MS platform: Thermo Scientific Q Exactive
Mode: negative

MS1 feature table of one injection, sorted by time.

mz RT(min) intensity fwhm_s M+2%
355.484 7.62 6.9e4 27 -
696.331 7.62 6.8e4 29 -
837.673 7.62 6.5e4 27 -
555.322 7.62 6.4e4 23 -
600.490 7.62 6.1e4 40 -
430.316 7.62 6.0e4 37 -
925.012 7.62 5.8e4 10 -
540.497 7.62 5.6e4 40 -
978.680 7.62 5.1e4 13 -
229.956 7.62 4.9e4 24 -
948.006 7.62 4.5e4 11 -
390.988 7.62 4.5e4 29 -
491.488 7.64 3.6e5 30 -
466.983 7.64 2.9e5 30 -
158.082 7.64 2.6e5 11 -
438.485 7.64 2.6e5 30 -
553.325 7.64 2.0e5 27 -
496.328 7.64 1.8e5 27 -
550.662 7.64 1.5e5 20 -
479.991 7.64 1.5e5 29 -
658.665 7.64 1.5e5 11 -
307.974 7.64 1.4e5 30 -
463.655 7.64 1.3e5 29 -
542.494 7.64 1.3e5 29 -
159.085 7.64 1.3e5 43 -
464.321 7.64 1.3e5 30 -
782.340 7.64 1.2e5 29 -
785.668 7.64 1.2e5 29 -
660.663 7.64 1.2e5 23 -
479.326 7.64 1.1e5 6 -
329.981 7.64 1.1e5 30 -
834.677 7.64 1.0e5 26 -
499.989 7.64 9.3e4 26 -
786.334 7.64 9.2e4 16 -
447.984 7.64 8.5e4 27 -
483.320 7.64 8.0e4 10 -
357.481 7.64 8.0e4 29 -
486.495 7.64 7.4e4 31 -
979.345 7.64 6.8e4 27 -
567.997 7.64 6.6e4 34 -
254.971 7.64 6.5e4 37 -
728.006 7.64 6.5e4 24 -
468.980 7.64 6.5e4 31 -
729.004 7.64 6.2e4 29 -
820.338 7.64 5.7e4 24 -
733.996 7.64 4.9e4 11 -
327.984 7.64 4.7e4 26 -
329.093 7.67 2.4e5 14 -
144.066 7.67 1.0e5 16 -
276.932 7.67 9.7e4 31 -
108.029 7.67 9.1e4 44 -
197.958 7.67 8.0e4 33 -
112.999 7.67 5.7e4 43 -
133.052 7.67 5.2e4 42 -
222.010 7.67 4.6e4 23 -
235.006 7.69 5.3e4 30 -
129.019 7.69 4.8e4 9 -
312.908 7.71 1.3e5 56 42
237.003 7.71 7.2e4 34 -
200.931 7.71 5.5e4 56 -
77.015 7.74 2.4e5 60 -
146.867 7.74 1.2e5 17 -
252.942 7.74 9.3e4 39 -
96.922 7.76 1.8e5 40 -
128.892 7.76 1.3e5 13 -
130.889 7.76 1.3e5 12 -
144.869 7.76 1.1e5 32 -
88.004 7.76 1.1e5 56 -
158.871 7.76 7.4e4 10 -
132.954 7.76 7.1e4 50 -
365.011 7.76 6.7e4 7 -
209.934 7.76 6.6e4 61 -
131.035 7.76 6.6e4 58 -
174.964 7.76 5.2e4 10 -
132.886 7.76 4.8e4 10 -
110.899 7.76 4.7e4 22 -
330.919 7.79 4.4e5 22 42
218.093 7.79 4.4e5 45 -
121.032 7.79 2.5e5 26 -
116.972 7.79 2.5e5 82 -
220.971 7.79 1.8e5 17 -
130.957 7.79 1.6e5 50 -
86.025 7.79 1.5e5 117 -
219.077 7.79 1.3e5 9 -
329.922 7.79 1.2e5 22 -
111.020 7.79 1.1e5 73 -
236.064 7.79 1.1e5 33 -
118.969 7.79 8.7e4 80 -
162.842 7.79 7.1e4 12 -
103.022 7.79 6.9e4 67 -
222.968 7.79 6.7e4 14 -
116.035 7.79 6.4e4 65 -
222.990 7.79 6.3e4 11 -
152.035 7.79 5.9e4 87 -
217.062 7.79 5.6e4 22 -
285.182 7.79 5.5e4 12 -
164.839 7.79 5.2e4 19 -
371.105 7.79 5.2e4 22 -
110.025 7.79 5.1e4 32 -
160.867 7.79 3.9e4 9 -
173.004 7.81 4.4e5 58 -
101.061 7.81 4.4e5 163 -
155.911 7.81 4.3e5 12 69
128.999 7.81 4.2e5 19 -
187.039 7.81 3.9e5 16 -
276.978 7.81 3.7e5 10 -
204.043 7.81 3.6e5 14 -
302.066 7.81 3.5e5 7 -
96.970 7.81 3.1e5 83 -
195.088 7.81 3.0e5 11 -
287.034 7.81 3.0e5 10 -
130.996 7.81 2.5e5 19 -
329.081 7.81 2.5e5 10 -
306.058 7.81 2.1e5 7 -
233.045 7.81 2.0e5 13 -
135.031 7.81 2.0e5 9 -
123.048 7.81 1.9e5 56 -
323.011 7.81 1.8e5 12 -
263.063 7.81 1.7e5 12 -
175.001 7.81 1.7e5 59 -
98.967 7.81 1.3e5 83 -
304.063 7.81 1.1e5 7 -
286.038 7.81 1.0e5 9 -
151.062 7.81 9.2e4 22 -
275.981 7.81 8.8e4 9 -
375.114 7.81 8.7e4 10 -
325.008 7.81 8.4e4 9 -
265.037 7.81 7.2e4 12 -
291.013 7.81 7.1e4 11 -
94.030 7.81 6.9e4 74 -
300.968 7.81 6.9e4 11 -
159.025 7.81 6.6e4 57 -
159.905 7.81 6.5e4 12 -
213.051 7.81 6.4e4 25 -
328.085 7.81 6.2e4 7 -
318.086 7.81 6.2e4 7 -
282.109 7.81 5.8e4 9 -
277.978 7.81 5.6e4 9 -
273.047 7.81 5.3e4 10 -
162.019 7.81 5.3e4 66 -
265.060 7.81 5.2e4 9 -
221.139 7.81 5.1e4 19 -
192.958 7.81 4.9e4 35 -
132.993 7.81 4.1e4 16 -
322.014 7.81 3.9e4 10 -
220.031 7.83 3.6e5 22 -
134.047 7.83 2.6e5 118 -
207.047 7.83 2.6e5 48 -
89.043 7.83 2.1e5 27 -
188.023 7.83 1.8e5 14 -
166.051 7.83 1.7e5 23 -
138.056 7.83 1.5e5 14 -
134.036 7.83 1.4e5 55 -
206.040 7.83 1.2e5 13 -
189.036 7.83 1.2e5 19 -
227.023 7.83 1.1e5 19 -
186.040 7.83 1.0e5 9 -
209.057 7.83 9.0e4 10 -
135.048 7.83 7.5e4 25 -
89.035 7.83 7.3e4 23 -
108.045 7.83 6.8e4 19 -
235.042 7.83 6.7e4 12 -
122.025 7.83 6.5e4 86 -
204.046 7.83 5.8e4 45 -
223.038 7.83 5.7e4 17 -
242.078 7.83 5.5e4 23 -
136.893 7.83 5.4e4 42 -
200.056 7.83 5.4e4 12 -
137.986 7.83 5.2e4 19 -
279.072 7.83 5.1e4 7 -
231.065 7.83 4.4e4 13 -
111.031 7.83 4.3e4 30 -
229.098 7.83 4.3e4 9 -
326.110 7.83 4.3e4 9 -
153.059 7.83 4.2e4 23 -
221.052 7.83 4.2e4 20 -
209.070 7.83 4.1e4 14 -
125.899 7.86 3.9e5 25 -
74.024 7.86 3.9e5 27 -
223.029 7.86 3.4e5 20 -
138.019 7.86 3.1e5 86 -
146.024 7.86 2.6e5 110 -
105.038 7.86 2.0e5 50 -
150.886 7.86 1.2e5 57 -
145.040 7.86 7.1e4 47 -
194.046 7.86 7.1e4 17 -
186.957 7.86 6.8e4 20 -
173.093 7.86 5.7e4 16 -
217.030 7.86 4.6e4 19 -
120.045 7.86 4.3e4 32 -
213.017 7.86 4.3e4 22 -
329.152 7.88 3.3e5 22 29
261.067 7.88 1.7e5 29 -
219.175 7.88 1.3e5 89 -
122.061 7.88 8.4e4 13 -
319.056 7.88 6.1e4 17 -
188.955 7.88 5.7e4 20 -
231.062 7.88 5.3e4 13 -
165.050 7.88 4.5e4 41 -
220.929 7.88 4.3e4 16 -
196.025 7.88 4.3e4 9 -
360.120 7.88 4.0e4 10 -
169.833 7.91 3.6e5 26 -
225.026 7.91 3.1e5 20 -
87.045 7.91 3.0e5 89 -
182.057 7.91 1.3e5 23 -
171.830 7.91 9.2e4 17 -
143.071 7.91 9.1e4 86 -
173.829 7.91 6.2e4 26 -
282.984 7.91 6.0e4 28 -
317.058 7.91 5.5e4 19 -
340.943 7.91 4.7e4 26 -
167.836 7.93 4.5e5 25 -
165.019 7.93 8.1e4 84 -
280.987 7.93 5.1e4 23 -
154.881 7.93 4.2e4 48 -
208.845 7.93 4.2e4 47 -
98.025 7.96 1.8e5 47 -
171.832 7.96 1.4e5 26 -
85.999 7.96 1.4e5 112 -
139.984 7.96 9.4e4 7 -
199.170 7.98 2.2e5 156 -
115.076 8.00 2.6e5 241 -
155.027 8.00 1.8e5 279 -
156.018 8.00 8.0e4 35 -
190.039 8.00 5.5e4 32 -
246.913 8.00 4.8e4 29 -
210.931 8.03 2.9e5 52 -
250.981 8.03 2.8e5 42 -
152.883 8.03 1.3e5 54 -
252.045 8.03 5.1e4 31 -
185.022 8.03 4.0e4 12 -
235.072 8.05 4.5e5 10 -
171.139 8.05 3.2e5 331 -
268.801 8.05 6.9e4 60 -
293.028 8.05 5.4e4 44 -
270.798 8.05 4.7e4 60 -
244.916 8.05 4.3e4 32 -
250.048 8.08 8.5e4 32 -
245.053 8.08 7.0e4 38 -
96.977 8.08 6.7e4 77 -
210.842 8.08 6.0e4 50 -
140.963 8.08 5.2e4 26 -
310.973 8.08 5.1e4 36 -
245.060 8.10 2.0e5 9 -
252.978 8.10 1.0e5 50 -
253.032 8.10 4.9e4 41 -
160.040 8.10 4.0e4 42 -
186.103 8.13 3.4e5 115 -
411.108 8.15 7.6e4 9 -
311.104 8.15 5.8e4 18 -
193.013 8.17 1.1e5 9 -
114.031 8.17 6.4e4 9 -
255.089 8.17 6.1e4 9 -
435.152 8.17 6.0e4 9 -
226.801 8.17 4.8e4 67 -
375.131 8.17 4.5e4 7 -
180.037 8.17 4.3e4 88 -
95.980 8.20 1.1e5 73 -
79.939 8.20 9.3e4 10 -
156.998 8.20 8.3e4 112 -
121.974 8.20 5.6e4 9 -
359.151 8.20 5.3e4 12 -
266.804 8.20 4.3e4 54 -
136.051 8.27 4.0e5 23 -
218.053 8.27 5.5e4 18 -
196.994 8.30 1.1e5 80 -
281.108 8.30 9.1e4 15 -
106.041 8.32 3.8e5 111 -
235.953 8.32 2.2e5 67 -
163.082 8.32 1.2e5 31 -
286.912 8.32 7.2e4 47 -
187.087 8.32 4.7e4 7 -
199.058 8.32 4.5e4 26 -
597.183 8.32 4.4e4 13 -
112.015 8.34 6.0e4 88 -
244.109 8.37 1.9e5 9 -
183.092 8.42 4.8e4 12 -
232.924 8.42 4.3e4 50 -
176.033 8.49 4.5e4 22 -
174.036 8.52 1.3e5 20 -
140.964 8.54 5.5e4 16 -
198.892 8.56 4.7e4 48 -
99.006 8.59 1.6e5 78 -
156.001 8.59 1.2e5 116 -
172.088 8.59 5.2e4 10 -
127.001 8.64 8.4e4 69 -
176.983 8.64 5.1e4 68 -
134.844 8.64 4.0e4 39 -
187.042 8.66 6.2e4 13 -
235.068 8.66 5.3e4 13 -
171.027 8.66 4.1e4 23 -
135.895 8.69 3.5e5 91 -
259.113 8.69 1.7e5 15 -
313.097 8.69 1.3e5 10 -
176.002 8.71 1.9e5 15 -
224.803 8.71 1.1e5 64 -
153.103 8.73 3.2e5 10 -
103.006 8.73 2.9e5 10 -
132.900 8.73 1.5e5 90 -
201.057 8.73 1.4e5 12 -
236.953 8.73 9.2e4 64 -
190.026 8.73 8.2e4 145 -
229.072 8.73 6.8e4 10 -
189.042 8.73 5.3e4 77 -
177.905 8.73 5.2e4 70 -
336.135 8.76 1.9e5 10 -
88.997 8.76 1.8e5 19 -
185.043 8.78 1.8e5 12 -
137.892 8.78 1.1e5 95 -
229.009 8.78 5.5e4 111 -
103.007 8.83 2.5e5 10 -
154.947 8.83 1.3e5 74 -
74.962 8.83 5.0e4 63 -
89.051 8.85 1.3e5 25 -
141.071 8.85 6.8e4 15 -
180.041 8.85 5.7e4 97 -
78.986 8.85 4.5e4 9 -
123.989 8.88 8.8e4 41 -
249.052 8.88 7.0e4 12 -
128.035 8.93 3.0e5 16 -
181.009 8.93 6.8e4 38 -
223.020 8.93 4.1e4 42 -
117.055 8.95 7.8e4 23 -
84.045 8.95 6.8e4 19 -
156.965 8.95 4.3e4 45 -
229.072 9.00 4.4e4 12 -
105.989 9.03 3.0e5 100 -
235.072 9.03 1.7e5 17 -
153.103 9.03 1.5e5 13 -
193.911 9.03 5.7e4 108 -
95.025 9.05 2.4e5 181 -
278.000 9.05 1.1e5 68 -
307.067 9.05 5.2e4 7 -
285.085 9.07 3.8e5 10 -
109.040 9.07 3.4e5 48 -
194.906 9.07 2.7e5 66 -
225.064 9.07 2.0e5 7 -
283.023 9.07 8.2e4 8 -
159.092 9.07 7.9e4 8 -
195.906 9.07 4.4e4 10 -
119.050 9.10 2.9e5 6 -
232.069 9.10 2.8e5 77 -
204.079 9.10 2.2e5 10 -
288.060 9.10 1.9e5 11 -
487.112 9.10 1.5e5 10 -
299.070 9.10 1.4e5 13 -
72.009 9.10 1.1e5 8 -
398.123 9.10 8.6e4 11 -
168.041 9.10 7.0e4 74 -
213.186 9.10 6.6e4 152 -
489.109 9.10 5.9e4 6 -
346.018 9.10 5.9e4 11 -
376.958 9.10 5.8e4 8 -
425.123 9.10 5.5e4 18 -
277.015 9.10 4.7e4 10 -
147.066 9.10 4.7e4 8 -
311.912 9.10 4.5e4 15 -
211.882 9.10 4.5e4 62 -
266.078 9.10 4.3e4 7 -
239.059 9.12 2.6e5 10 40
429.154 9.12 2.5e5 8 -
151.026 9.12 2.5e5 21 -
142.066 9.12 2.2e5 13 -
407.172 9.12 2.0e5 8 -
319.000 9.12 1.7e5 15 -
312.908 9.12 1.6e5 15 -
129.092 9.12 1.6e5 112 -
330.919 9.12 1.5e5 14 58
117.928 9.12 1.2e5 44 -
248.054 9.12 1.1e5 32 -
320.997 9.12 1.1e5 15 -
121.014 9.12 7.0e4 72 -
241.217 9.12 6.0e4 87 -
378.955 9.12 5.6e4 18 -
122.024 9.12 4.9e4 10 -
390.143 9.14 4.2e5 14 -
203.174 9.14 2.7e5 13 -
164.102 9.14 1.3e5 8 -
334.152 9.14 1.2e5 14 -
348.139 9.14 1.2e5 13 -
89.051 9.14 1.1e5 21 -
212.834 9.14 9.5e4 18 -
577.204 9.14 8.2e4 8 -
198.954 9.14 7.5e4 18 -
258.921 9.14 7.0e4 14 -
170.082 9.14 6.9e4 21 -
314.905 9.14 6.6e4 17 -
145.050 9.14 6.4e4 24 -
327.086 9.14 5.9e4 15 -
248.973 9.14 5.8e4 116 -
130.060 9.14 5.3e4 16 -
158.126 9.14 5.3e4 97 -
183.102 9.14 5.0e4 18 -
450.085 9.14 4.6e4 11 -
157.050 9.14 4.0e4 110 -
119.050 9.17 3.8e5 14 -
143.107 9.17 3.4e5 348 -
165.006 9.17 2.5e5 10 -
115.920 9.17 1.3e5 14 -
